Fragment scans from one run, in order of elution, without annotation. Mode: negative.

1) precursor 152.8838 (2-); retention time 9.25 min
Minor, <10%:
78.9589
Intermediate, 10-40%:
94.9808
Dominant, >40%:
92.9280, 94.9251

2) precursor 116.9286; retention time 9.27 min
Minor, <10%:
59.0133, 71.0499, 73.0291
Intermediate, 10-40%:
99.9258
Dominant, >40%:
116.9286

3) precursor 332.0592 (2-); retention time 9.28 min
Dominant, >40%:
51.1562, 61.6048, 61.7048, 63.0634, 64.8404, 67.5758, 73.4586, 85.9090, 91.6323, 91.6347, 97.3757, 97.8811, 104.3848, 146.4943, 162.3356, 162.9417, 175.1486, 187.7058, 192.8795, 200.2319, 212.1317, 233.6831, 234.7884, 334.3119

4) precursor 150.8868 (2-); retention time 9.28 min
Minor, <10%:
80.9650
Dominant, >40%:
92.9280

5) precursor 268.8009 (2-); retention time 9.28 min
Minor, <10%:
150.8870, 152.8838
Dominant, >40%:
92.9280, 94.9251

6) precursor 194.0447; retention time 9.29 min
Minor, <10%:
73.9868, 75.0100
Intermediate, 10-40%:
74.0067
Dominant, >40%:
76.0025

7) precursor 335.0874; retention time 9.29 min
Minor, <10%:
75.0061, 75.0100, 173.0558, 192.0489, 193.0528
Intermediate, 10-40%:
194.0448
Dominant, >40%:
74.0067, 76.0025

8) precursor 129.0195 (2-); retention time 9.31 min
Intermediate, 10-40%:
129.0194
Dominant, >40%:
85.0293

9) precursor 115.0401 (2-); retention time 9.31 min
Minor, <10%:
97.0295, 97.9313, 113.0245
Intermediate, 10-40%:
69.0342, 71.0135
Dominant, >40%:
71.0498, 115.0401

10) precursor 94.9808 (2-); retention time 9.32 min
Minor, <10%:
67.0297, 76.9697
Intermediate, 10-40%:
79.9571
Dominant, >40%:
94.9808

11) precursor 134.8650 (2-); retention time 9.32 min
Minor, <10%:
99.9257
Dominant, >40%:
134.8655

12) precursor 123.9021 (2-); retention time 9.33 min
Minor, <10%:
79.9571, 80.9564, 94.9809, 95.9805, 95.9840
Dominant, >40%:
123.9022

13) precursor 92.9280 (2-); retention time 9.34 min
Minor, <10%:
93.0345
Dominant, >40%:
92.9280

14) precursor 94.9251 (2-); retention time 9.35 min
Minor, <10%:
67.0297, 76.9697
Dominant, >40%:
79.9571, 94.9251

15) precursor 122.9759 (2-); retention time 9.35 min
Minor, <10%:
64.9698
Dominant, >40%:
79.9571, 94.9808, 122.9759

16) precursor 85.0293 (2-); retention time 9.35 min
Minor, <10%:
61.7010, 91.6338
Dominant, >40%:
85.0293

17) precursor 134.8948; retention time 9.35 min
Minor, <10%:
99.9257
Dominant, >40%:
134.8948

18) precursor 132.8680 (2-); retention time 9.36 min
Minor, <10%:
75.0084
Dominant, >40%:
132.8680

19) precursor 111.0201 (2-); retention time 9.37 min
Minor, <10%:
62.1410, 67.0186, 67.0297, 68.9434, 79.9571, 80.9650, 83.0500, 90.0700, 93.0130, 95.9523
Dominant, >40%:
111.0201

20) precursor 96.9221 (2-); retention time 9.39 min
Minor, <10%:
68.3230, 69.0342, 74.8659, 78.9587, 79.9571, 81.9529, 91.7025, 108.0107
Dominant, >40%:
96.9221

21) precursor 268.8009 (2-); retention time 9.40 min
Minor, <10%:
150.8868, 152.8838
Dominant, >40%:
92.9280, 94.9250

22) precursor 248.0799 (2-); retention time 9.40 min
Minor, <10%:
53.1165, 62.0831, 79.9572, 176.9943, 184.5054, 185.0074, 191.0098, 191.5139
Intermediate, 10-40%:
184.0019
Dominant, >40%:
248.0802

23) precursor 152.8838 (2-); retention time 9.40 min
Minor, <10%:
78.9587
Intermediate, 10-40%:
94.9808
Dominant, >40%:
92.9280, 94.9250

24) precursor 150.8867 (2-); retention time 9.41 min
Dominant, >40%:
92.9280

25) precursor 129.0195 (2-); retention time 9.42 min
Intermediate, 10-40%:
129.0195
Dominant, >40%:
85.0293

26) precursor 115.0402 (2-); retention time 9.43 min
Minor, <10%:
97.0294, 97.9315, 113.0246
Intermediate, 10-40%:
69.0342, 71.0135
Dominant, >40%:
71.0499, 115.0402

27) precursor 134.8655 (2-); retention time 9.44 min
Minor, <10%:
99.9258
Dominant, >40%:
134.8655

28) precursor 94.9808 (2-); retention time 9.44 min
Minor, <10%:
76.9697, 91.6329
Intermediate, 10-40%:
79.9571
Dominant, >40%:
94.9808

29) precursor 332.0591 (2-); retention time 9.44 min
Dominant, >40%:
53.5746, 56.7109, 57.5611, 60.2990, 66.3284, 69.5424, 75.3380, 75.6341, 76.9984, 79.4459, 81.3935, 91.6325, 94.2648, 94.9251, 102.1216, 106.7549, 107.4503, 133.8537, 143.0529, 190.0238, 207.3185, 260.9682, 275.4915, 275.9222, 292.3883, 303.7596

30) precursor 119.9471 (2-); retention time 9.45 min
Minor, <10%:
79.9571, 119.9471
Dominant, >40%:
61.9879

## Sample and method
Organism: Mus musculus
Instrument: Thermo Exactive Plus Orbitrap
Preparation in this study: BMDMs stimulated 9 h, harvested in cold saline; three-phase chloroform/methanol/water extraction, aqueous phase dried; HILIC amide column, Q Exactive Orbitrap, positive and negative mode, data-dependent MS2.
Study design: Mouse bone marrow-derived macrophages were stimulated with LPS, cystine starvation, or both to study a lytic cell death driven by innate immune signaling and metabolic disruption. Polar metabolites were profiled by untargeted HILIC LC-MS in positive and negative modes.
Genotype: wild type
Method: HILIC, negative mode
Time: 9 h
Material: bone marrow-derived macrophages
Treatment: cystine starvation
Data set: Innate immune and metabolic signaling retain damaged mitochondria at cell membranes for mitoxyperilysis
